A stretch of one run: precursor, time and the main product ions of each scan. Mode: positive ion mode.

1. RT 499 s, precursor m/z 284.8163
79.056|67, 111.119|33, 123.101|47, 137.056|51, 148.085|41,
185.137|43, 196.179|51, 210.881|51, 221.060|39, 226.135|51,
238.879|43, 239.135|35, 256.874|39, 258.084|51, 261.895|100,
266.267|35, 266.287|35, 281.909|39, 283.207|57, 283.237|35

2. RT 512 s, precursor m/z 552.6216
81.031|2, 117.086|3, 145.093|2, 175.133|4, 184.888|4,
187.053|2, 202.092|2, 284.817|2, 298.349|7, 300.345|2,
323.219|2, 370.784|3, 381.430|2, 384.284|2, 384.748|3,
385.176|2, 396.001|3, 549.443|6, 550.466|3, 550.629|100,
550.697|10, 551.030|4

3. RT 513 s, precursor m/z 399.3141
97.104|27, 133.973|32, 135.967|26, 169.030|38, 184.887|100,
190.018|39, 201.993|27, 230.899|27, 275.283|32, 284.803|58,
322.922|27, 328.840|28, 335.823|26, 342.743|34, 352.316|22,
370.884|28, 397.318|26, 397.397|27

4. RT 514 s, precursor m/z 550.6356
80.946|2, 82.946|3, 109.101|2, 162.899|2, 183.986|3,
209.796|3, 222.123|2, 225.188|3, 241.865|2, 266.915|2,
280.262|2, 283.271|2, 285.824|3, 295.217|3, 298.347|10,
497.080|3, 503.418|2, 522.767|3, 532.485|2, 535.517|2,
548.433|3, 550.631|100

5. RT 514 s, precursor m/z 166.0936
120.080|5, 124.089|46, 125.074|10, 125.109|5, 129.068|3,
136.089|5, 146.077|4, 148.091|3, 149.104|6, 151.012|4,
166.098|100

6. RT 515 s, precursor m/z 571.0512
190.900|7, 200.951|13, 245.153|10, 252.268|7, 270.270|12,
271.281|8, 272.146|10, 285.828|10, 286.857|7, 300.275|9,
346.790|8, 400.727|10, 436.802|7, 440.320|7, 526.663|7,
534.507|8, 552.532|9, 553.546|9, 562.023|7, 567.563|7,
568.572|10, 571.058|100

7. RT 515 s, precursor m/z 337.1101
85.101|47, 111.005|34, 114.091|51, 135.087|64, 149.130|64,
184.174|57, 212.118|45, 219.141|49, 250.120|55, 267.126|36,
267.262|55, 319.300|53, 321.317|43, 334.052|36, 335.158|100,
335.310|53

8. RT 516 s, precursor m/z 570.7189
185.899|9, 186.120|8, 190.905|19, 233.178|6, 282.282|7,
286.274|6, 300.299|10, 301.092|6, 342.772|9, 369.352|9,
438.781|7, 475.736|8, 489.306|7, 522.880|8, 524.755|8,
536.524|8, 552.534|8, 565.573|7, 567.913|7, 568.489|7,
568.559|12, 570.716|100

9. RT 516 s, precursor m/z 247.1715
76.931|7, 80.946|12, 90.977|4, 107.969|5, 123.091|6,
124.089|100, 125.091|13, 165.105|5, 174.035|9, 206.138|10,
225.140|7, 247.171|10

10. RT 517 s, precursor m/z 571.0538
80.948|5, 87.977|3, 117.092|7, 167.077|3, 186.129|3,
200.945|3, 208.916|3, 215.149|5, 242.851|4, 244.164|4,
284.289|3, 300.099|3, 325.219|3, 330.331|3, 331.236|3,
351.227|3, 351.714|3, 378.817|3, 424.732|4, 515.448|3,
568.559|5, 571.055|100

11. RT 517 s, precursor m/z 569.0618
147.116|40, 184.889|100, 186.127|61, 200.952|57, 212.040|39,
215.158|37, 248.827|35, 255.247|30, 282.280|45, 283.283|40,
284.810|42, 300.294|48, 310.313|52, 352.803|33, 371.161|43,
404.000|35, 427.318|34, 442.743|30, 487.324|33, 488.474|34,
505.316|38, 567.425|42

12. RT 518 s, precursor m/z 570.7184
81.032|6, 117.089|6, 137.953|2, 145.094|2, 157.100|3,
175.132|3, 184.890|4, 186.134|3, 233.176|2, 284.812|2,
291.184|2, 296.980|2, 299.245|2, 302.198|4, 305.867|2,
311.215|3, 374.272|2, 409.266|3, 428.999|3, 556.687|3,
557.701|4, 570.720|100

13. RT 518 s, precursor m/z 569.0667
82.945|48, 96.087|47, 117.089|100, 147.125|45, 158.967|66,
162.903|76, 184.886|45, 190.900|74, 215.140|55, 267.180|91,
274.181|45, 281.298|81, 282.274|48, 285.819|50, 292.222|50,
325.216|48, 348.760|47, 390.252|45, 401.111|71, 487.305|47,
505.319|48, 566.555|53

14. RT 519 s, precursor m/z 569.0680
175.132|65, 186.124|43, 215.148|100, 244.174|47, 273.171|45,
282.276|48, 282.821|39, 283.280|41, 288.297|51, 292.215|33,
302.703|38, 362.292|30, 362.841|39, 506.323|39, 560.748|43,
565.509|35, 567.546|42

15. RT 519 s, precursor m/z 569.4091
81.031|39, 157.099|48, 168.047|85, 175.128|63, 186.123|86,
187.120|51, 215.147|100, 235.973|41, 241.254|39, 243.062|39,
247.228|38, 248.163|58, 252.273|61, 267.181|39, 284.816|76,
302.209|38, 327.288|39, 352.803|45, 502.680|39, 504.151|45,
504.433|39, 538.776|59

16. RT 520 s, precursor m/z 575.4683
80.950|8, 124.083|10, 180.915|9, 200.954|15, 205.162|8,
226.949|8, 229.144|9, 251.157|8, 252.270|9, 267.049|9,
294.963|9, 295.234|10, 336.930|9, 357.278|15, 437.197|9,
531.203|9, 544.476|9, 571.055|8, 572.055|26, 573.428|15,
573.497|16, 575.465|100

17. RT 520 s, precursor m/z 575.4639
81.034|8, 147.117|7, 175.039|14, 184.881|8, 186.889|9,
190.905|8, 223.176|7, 294.209|8, 337.137|7, 357.269|7,
357.299|9, 358.274|8, 484.092|9, 484.285|8, 504.444|7,
527.354|9, 530.708|7, 558.461|7, 571.726|8, 572.069|9,
573.387|20, 575.462|100

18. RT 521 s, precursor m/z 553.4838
111.122|3, 117.094|7, 139.150|3, 142.940|3, 208.905|3,
220.214|4, 237.200|3, 253.223|3, 255.228|3, 263.234|8,
281.248|6, 282.246|3, 285.812|3, 298.343|10, 299.355|3,
327.201|3, 386.738|3, 535.526|4, 550.546|6, 550.631|100,
551.629|61, 551.701|7

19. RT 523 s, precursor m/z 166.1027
83.060|6, 117.958|4, 124.087|100, 125.080|18, 126.030|5,
149.091|4, 151.987|4

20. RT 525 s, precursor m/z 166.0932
83.061|7, 108.079|5, 109.076|5, 115.962|7, 124.086|100,
125.087|16, 126.073|6, 137.108|6, 148.087|5

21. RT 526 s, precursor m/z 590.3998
81.032|10, 90.978|6, 117.093|13, 175.133|7, 186.124|12,
215.145|11, 233.171|8, 272.175|4, 273.190|6, 273.696|4,
310.310|9, 322.224|4, 352.800|6, 424.729|4, 546.656|4,
570.725|4, 582.763|4, 587.402|5, 587.549|61, 588.380|4,
588.550|35, 590.402|100

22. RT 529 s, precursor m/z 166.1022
121.974|3, 124.087|100, 125.055|3, 125.088|13, 127.018|5,
150.064|3

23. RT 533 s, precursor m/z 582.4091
80.948|38, 81.032|51, 117.091|100, 157.125|25, 175.133|66,
186.130|35, 215.145|28, 244.165|47, 244.987|26, 247.835|40,
255.157|25, 279.234|30, 282.277|31, 287.196|29, 380.241|60,
438.306|26, 467.820|26, 503.333|28, 514.360|28, 548.545|41,
566.552|34, 579.671|46

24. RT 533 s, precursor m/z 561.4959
85.104|4, 90.977|3, 223.170|3, 226.932|4, 244.847|4,
279.201|4, 279.228|7, 281.297|9, 282.279|100, 283.284|5,
299.310|23, 309.325|10, 310.309|75, 311.314|9, 327.340|15,
345.757|3, 346.792|4, 446.715|3, 515.329|4, 559.372|9,
559.525|11, 559.851|4

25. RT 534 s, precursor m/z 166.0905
84.045|8, 84.064|6, 107.060|5, 108.071|6, 109.074|6,
120.083|7, 123.092|5, 124.088|100, 125.074|23, 137.071|8,
140.049|4, 148.090|5, 149.067|9, 151.014|7

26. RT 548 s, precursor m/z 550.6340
113.061|2, 184.886|1, 208.922|2, 217.083|1, 236.983|1,
241.175|1, 263.122|2, 264.260|2, 279.178|2, 282.282|2,
296.333|3, 298.351|5, 299.348|2, 302.101|1, 450.476|1,
533.166|1, 536.498|2, 547.375|1, 547.443|2, 548.428|2,
548.653|1, 550.629|100

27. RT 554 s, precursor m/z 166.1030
83.060|6, 85.041|3, 107.059|11, 124.088|100, 125.079|6,
137.012|3, 148.088|6

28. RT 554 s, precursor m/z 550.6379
80.947|11, 120.990|14, 121.103|24, 203.144|10, 216.923|14,
226.952|42, 253.202|12, 253.221|15, 266.286|12, 268.267|9,
284.299|10, 296.331|13, 298.349|100, 311.981|11, 312.945|9,
331.188|11, 345.245|12, 387.195|11, 400.327|10, 437.813|11,
535.035|12, 547.402|12

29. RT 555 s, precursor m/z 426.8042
85.102|10, 90.977|100, 137.061|11, 141.049|14, 153.001|12,
165.091|53, 175.113|18, 184.885|24, 201.127|9, 204.110|12,
259.004|13, 281.138|9, 287.002|12, 317.170|10, 366.276|9,
380.383|13, 385.317|9, 385.351|22, 387.246|11, 408.383|23,
411.015|10, 424.336|15

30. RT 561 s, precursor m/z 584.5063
90.977|15, 93.065|8, 125.097|14, 135.115|11, 137.142|11,
138.854|8, 167.142|13, 184.889|20, 247.240|9, 265.254|15,
266.230|9, 266.253|11, 279.121|8, 283.262|100, 284.270|25,
352.800|9, 547.516|10, 558.498|9, 581.354|9, 581.457|9,
582.372|31, 584.499|39

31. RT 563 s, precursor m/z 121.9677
120.968|14, 121.966|100, 122.066|12, 122.093|28

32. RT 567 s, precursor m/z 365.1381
90.976|13, 111.081|4, 133.091|4, 140.068|6, 151.095|5,
158.963|37, 177.086|4, 195.120|4, 221.071|4, 226.911|4,
226.949|18, 237.106|7, 265.251|5, 296.852|4, 316.219|7,
322.974|6, 327.220|4, 329.189|4, 363.146|8, 363.207|7,
363.289|4, 365.135|100

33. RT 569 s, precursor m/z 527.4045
89.062|8, 100.934|8, 202.922|10, 208.912|8, 226.942|11,
243.944|10, 245.151|10, 250.263|18, 264.265|26, 268.294|10,
295.110|9, 327.124|8, 327.232|52, 351.148|8, 358.960|9,
393.871|10, 506.490|13, 509.411|10, 524.602|9, 525.341|13,
525.853|11, 527.406|100

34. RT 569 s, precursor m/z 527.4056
109.059|4, 142.939|4, 160.913|4, 161.137|4, 221.114|4,
226.918|4, 245.149|13, 250.254|14, 251.257|4, 264.273|6,
274.180|4, 299.195|4, 327.224|36, 328.233|14, 341.312|3,
401.132|4, 402.146|4, 506.495|12, 507.500|4, 525.266|5,
525.840|4, 527.404|100

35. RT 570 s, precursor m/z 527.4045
89.060|5, 125.060|5, 162.908|5, 176.852|6, 190.907|5,
221.099|5, 245.149|38, 246.156|9, 273.179|8, 293.208|7,
327.162|6, 327.195|9, 327.227|45, 328.226|9, 353.173|9,
454.461|6, 506.498|6, 510.508|5, 524.606|5, 525.275|6,
525.448|9, 527.406|100

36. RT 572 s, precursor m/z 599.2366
123.080|60, 149.136|55, 162.904|43, 175.131|100, 193.927|53,
226.948|57, 230.901|90, 273.188|66, 281.230|59, 281.258|48,
293.105|40, 322.203|40, 358.279|43, 386.976|52, 454.878|43,
465.263|52, 509.304|45, 513.381|40, 535.992|45, 596.815|45,
597.301|47, 597.346|53

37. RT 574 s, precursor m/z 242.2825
85.102|47, 97.105|100, 159.110|65, 201.072|47

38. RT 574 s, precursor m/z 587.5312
90.977|30, 133.088|21, 191.016|32, 218.919|29, 226.948|33,
251.031|19, 251.133|19, 279.082|23, 286.905|24, 352.890|23,
420.767|20, 422.891|23, 448.978|20, 467.929|20, 470.301|22,
494.899|20, 553.326|20, 566.545|27, 584.053|42, 584.407|100,
584.724|32, 585.713|21

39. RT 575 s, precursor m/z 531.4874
121.124|5, 140.068|4, 158.965|14, 177.134|5, 224.948|8,
226.951|60, 228.953|7, 256.914|6, 263.962|4, 295.897|5,
311.179|5, 317.876|5, 394.950|6, 396.888|4, 406.017|5,
461.348|5, 488.328|5, 509.321|5, 528.455|5, 529.318|5,
529.548|6, 531.487|100

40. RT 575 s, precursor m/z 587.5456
90.979|4, 100.082|4, 174.093|4, 184.877|3, 216.921|4,
249.015|4, 250.058|4, 263.000|4, 284.264|4, 352.809|4,
352.928|5, 453.340|6, 470.846|5, 483.210|4, 548.030|4,
561.479|4, 569.420|4, 583.494|4, 584.066|7, 584.408|11,
585.461|6, 587.550|100

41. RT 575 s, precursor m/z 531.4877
90.977|3, 106.966|2, 184.891|1, 189.009|1, 190.904|1,
192.020|1, 214.040|1, 214.212|1, 226.851|2, 226.951|22,
284.803|1, 294.947|1, 295.897|2, 327.995|2, 334.202|1,
362.925|2, 385.971|2, 386.889|1, 489.020|1, 529.324|1,
529.396|2, 531.486|100

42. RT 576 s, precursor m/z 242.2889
85.081|27, 85.103|72, 90.975|30, 107.962|58, 162.903|28,
173.992|100, 195.970|38, 200.206|32, 201.926|48

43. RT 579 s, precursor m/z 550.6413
80.952|17, 121.099|30, 158.968|17, 181.084|20, 216.925|35,
243.947|17, 253.270|22, 270.277|30, 274.184|21, 296.334|38,
298.347|100, 299.354|31, 305.134|20, 326.277|17, 460.380|28,
470.008|24, 481.251|24, 483.001|18, 547.338|22, 547.386|24,
548.381|21, 548.423|17

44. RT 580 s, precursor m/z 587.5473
82.036|6, 117.093|9, 184.893|7, 195.968|9, 216.917|16,
233.027|6, 264.238|9, 264.272|11, 282.283|6, 325.799|7,
352.901|6, 422.967|7, 428.986|6, 429.275|6, 434.329|6,
570.530|8, 584.401|10, 584.469|14, 584.731|7, 585.042|7,
585.484|11, 587.545|100

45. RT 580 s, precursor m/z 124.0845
80.109|1, 83.059|1, 97.074|1, 124.087|100

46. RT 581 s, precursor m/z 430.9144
77.058|6, 80.950|14, 90.977|49, 123.992|7, 158.963|19,
165.089|11, 168.038|7, 169.039|9, 171.020|10, 187.152|5,
211.098|7, 216.925|7, 226.923|17, 226.950|100, 227.954|8,
260.175|5, 316.958|5, 414.301|8, 428.259|5, 428.316|10,
429.281|27, 429.311|24

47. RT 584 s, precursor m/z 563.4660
97.106|7, 158.972|12, 159.117|6, 165.089|7, 169.032|6,
200.957|6, 226.949|17, 263.238|7, 270.118|6, 279.234|6,
282.273|13, 283.300|7, 326.907|6, 338.919|7, 356.196|7,
375.228|8, 560.115|7, 560.388|16, 560.504|100, 561.326|59,
561.499|53, 563.466|66

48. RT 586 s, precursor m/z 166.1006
83.059|4, 84.045|12, 98.077|4, 124.087|100, 125.084|10,
132.958|4, 148.087|4, 166.098|87

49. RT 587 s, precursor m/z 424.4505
85.029|4, 90.979|3, 137.035|5, 163.000|3, 181.080|4,
187.014|3, 190.017|4, 190.903|4, 200.197|4, 218.891|4,
219.131|4, 226.946|3, 255.060|4, 255.286|3, 256.002|4,
263.126|4, 296.150|6, 309.162|4, 311.159|6, 422.193|4,
422.247|4, 424.451|100

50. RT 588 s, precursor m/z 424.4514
90.978|15, 118.976|6, 226.951|5, 228.229|4, 228.258|6,
237.098|4, 256.891|4, 258.258|3, 273.047|3, 279.153|5,
284.975|3, 293.131|5, 320.182|3, 337.049|3, 356.926|4,
367.192|4, 375.985|4, 388.825|5, 422.236|4, 422.311|4,
422.505|3, 424.452|100

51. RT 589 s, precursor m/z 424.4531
89.063|8, 90.976|20, 113.131|9, 123.041|6, 144.099|6,
165.087|8, 184.980|6, 187.147|6, 189.053|7, 190.908|10,
197.080|8, 205.104|6, 217.198|9, 233.031|6, 267.162|7,
286.921|6, 321.170|7, 331.058|7, 365.210|7, 397.183|9,
422.241|15, 424.447|100

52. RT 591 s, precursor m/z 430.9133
85.102|6, 90.977|30, 158.963|35, 177.093|5, 219.105|6,
226.951|100, 227.954|7, 231.126|6, 295.951|6, 299.044|6,
366.164|6, 373.142|6, 378.238|7, 386.183|6, 386.268|6,
401.268|8, 428.307|10, 428.359|5, 428.400|7, 429.198|10,
429.293|21, 429.362|7

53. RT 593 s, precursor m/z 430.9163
90.978|51, 101.055|6, 149.133|6, 158.962|41, 160.965|5,
165.089|6, 170.025|6, 170.966|8, 212.995|6, 216.923|5,
218.931|7, 226.897|5, 226.951|100, 252.875|5, 261.953|5,
303.195|6, 354.384|5, 377.193|6, 414.297|10, 428.312|12,
429.278|16, 429.372|9

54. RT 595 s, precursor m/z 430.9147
78.979|5, 90.979|53, 119.010|6, 140.893|6, 158.962|38,
159.969|6, 184.885|5, 193.949|5, 202.946|6, 209.101|5,
226.900|5, 226.951|100, 236.020|6, 240.107|7, 258.990|6,
270.227|6, 295.033|5, 295.944|5, 362.954|6, 428.309|17,
429.312|13, 429.351|13

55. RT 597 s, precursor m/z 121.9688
121.965|100, 122.064|4, 122.096|33

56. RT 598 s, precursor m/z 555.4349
87.047|6, 90.978|12, 140.070|5, 186.996|5, 206.080|6,
216.924|15, 226.952|9, 273.181|27, 278.287|6, 318.913|6,
327.224|44, 328.231|13, 352.900|5, 458.277|6, 468.132|6,
534.523|8, 551.633|13, 552.634|45, 553.350|28, 553.646|7,
553.839|7, 555.437|100

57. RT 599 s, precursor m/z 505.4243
76.998|3, 183.063|4, 184.894|4, 195.136|3, 224.881|3,
226.951|5, 265.865|3, 283.052|3, 300.933|3, 323.988|3,
333.271|3, 337.000|3, 352.137|3, 361.236|3, 371.169|4,
438.338|4, 457.284|3, 482.016|4, 503.291|18, 503.367|3,
503.459|3, 505.420|100

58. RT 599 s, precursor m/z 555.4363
80.948|3, 158.968|4, 205.086|4, 273.181|60, 274.188|5,
318.784|5, 327.226|65, 328.230|5, 398.175|4, 459.224|4,
487.775|4, 506.990|4, 534.515|6, 551.633|6, 552.564|4,
552.635|25, 552.965|3, 553.289|4, 553.346|9, 553.842|16,
553.888|4, 555.436|100

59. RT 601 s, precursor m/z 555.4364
177.119|1, 187.076|1, 191.031|1, 208.910|1, 216.919|2,
264.271|1, 273.116|1, 273.179|10, 274.184|4, 299.198|2,
301.199|1, 327.227|31, 328.230|6, 329.210|1, 329.244|1,
551.642|2, 552.552|1, 552.638|4, 553.330|2, 553.644|2,
553.852|2, 555.436|100

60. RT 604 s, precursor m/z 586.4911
82.947|12, 101.065|11, 195.974|12, 226.937|11, 295.892|12,
299.190|18, 300.199|11, 330.249|17, 333.209|15, 335.036|11,
405.327|14, 426.912|11, 517.312|11, 530.456|15, 544.360|12,
559.864|14, 582.865|16, 583.374|27, 583.460|18, 583.506|19,
583.873|11, 586.486|100

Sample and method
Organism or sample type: Homo sapiens
MS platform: impact
Preparation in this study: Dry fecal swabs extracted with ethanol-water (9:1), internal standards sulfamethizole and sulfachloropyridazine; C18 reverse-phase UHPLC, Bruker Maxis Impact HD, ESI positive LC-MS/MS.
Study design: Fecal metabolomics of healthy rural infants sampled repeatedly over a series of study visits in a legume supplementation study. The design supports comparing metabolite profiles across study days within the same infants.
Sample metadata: method: C18 reverse phase, ESI positive, Maxis Impact HD; time: day 6; extract: ethanol-water (9:1); material: feces; clinical group: healthy
Project: Malawi Legume Study
MassIVE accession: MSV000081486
